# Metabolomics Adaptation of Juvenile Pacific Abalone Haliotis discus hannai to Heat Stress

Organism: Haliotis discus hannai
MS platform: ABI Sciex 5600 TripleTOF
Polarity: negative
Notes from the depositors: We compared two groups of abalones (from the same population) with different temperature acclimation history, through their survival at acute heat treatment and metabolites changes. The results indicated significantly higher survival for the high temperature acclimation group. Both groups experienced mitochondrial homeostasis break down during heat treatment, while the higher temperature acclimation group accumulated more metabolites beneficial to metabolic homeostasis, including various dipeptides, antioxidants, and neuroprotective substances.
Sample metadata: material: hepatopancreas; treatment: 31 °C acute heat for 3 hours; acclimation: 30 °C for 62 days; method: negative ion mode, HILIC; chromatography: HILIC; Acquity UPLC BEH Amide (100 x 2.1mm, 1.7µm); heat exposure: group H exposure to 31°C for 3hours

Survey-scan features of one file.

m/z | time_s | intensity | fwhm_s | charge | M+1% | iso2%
264.054 | 344 | 3.2e3 | 12 | - | - | -
603.247 | 344 | 3.0e3 | 4 | 1 | 25 | -
330.075 | 344 | 1.8e3 | 4 | - | - | -
515.354 | 344 | 9.7e3 | 34 | - | - | -
207.061 | 344 | 3.3e3 | 7 | - | - | -
138.026 | 344 | 3.3e3 | 44 | - | - | -
566.286 | 344 | 2.4e3 | 3 | 1 | 34 | -
122.981 | 344 | 1.9e3 | 25 | - | - | -
229.131 | 344 | 1.6e3 | 18 | - | - | -
241.106 | 344 | 1.6e3 | 4 | - | - | -
358.109 | 345 | 1.6e4 | 3 | 1 | 12 | 3
432.268 | 345 | 8.7e3 | 23 | 1 | 24 | -
370.253 | 345 | 6.9e3 | 30 | - | - | -
355.143 | 345 | 6.8e3 | 5 | - | - | -
451.351 | 345 | 5.5e3 | 8 | - | - | -
466.228 | 345 | 4.6e3 | 3 | 1 | 22 | -
88.044 | 345 | 3.4e3 | 4 | - | - | -
162.085 | 345 | 2.2e3 | 4 | - | - | -
410.151 | 345 | 2.2e3 | 7 | - | - | -
483.181 | 345 | 2.0e3 | 3 | 1 | 22 | -
335.164 | 345 | 1.8e3 | 3 | - | - | -
101.065 | 345 | 1.8e3 | 10 | - | - | -
583.400 | 345 | 1.7e3 | 6 | 1 | 50 | -
154.954 | 345 | 1.5e3 | 16 | - | - | -
357.222 | 346 | 8.9e3 | 4 | - | - | -
355.140 | 346 | 8.8e3 | 7 | - | - | -
649.291 | 346 | 7.3e3 | 3 | 1 | 34 | -
164.046 | 346 | 4.3e3 | 6 | - | - | -
325.130 | 346 | 2.7e3 | 4 | - | - | -
420.220 | 346 | 1.6e3 | 4 | - | - | -
254.046 | 347 | 1.2e4 | 3 | - | - | -
253.106 | 347 | 9.2e3 | 4 | - | - | -
573.102 | 347 | 5.6e3 | 5 | 1 | 31 | -
307.083 | 347 | 3.7e3 | 17 | - | - | -
254.995 | 347 | 3.7e3 | 4 | - | - | -
251.088 | 347 | 2.1e3 | 5 | - | - | -
820.325 | 347 | 1.8e3 | 4 | 1 | 45 | -
619.251 | 347 | 1.5e3 | 3 | - | - | -
320.162 | 347 | 1.5e3 | 26 | - | - | -
551.116 | 347 | 1.6e4 | 4 | 1 | 25 | -
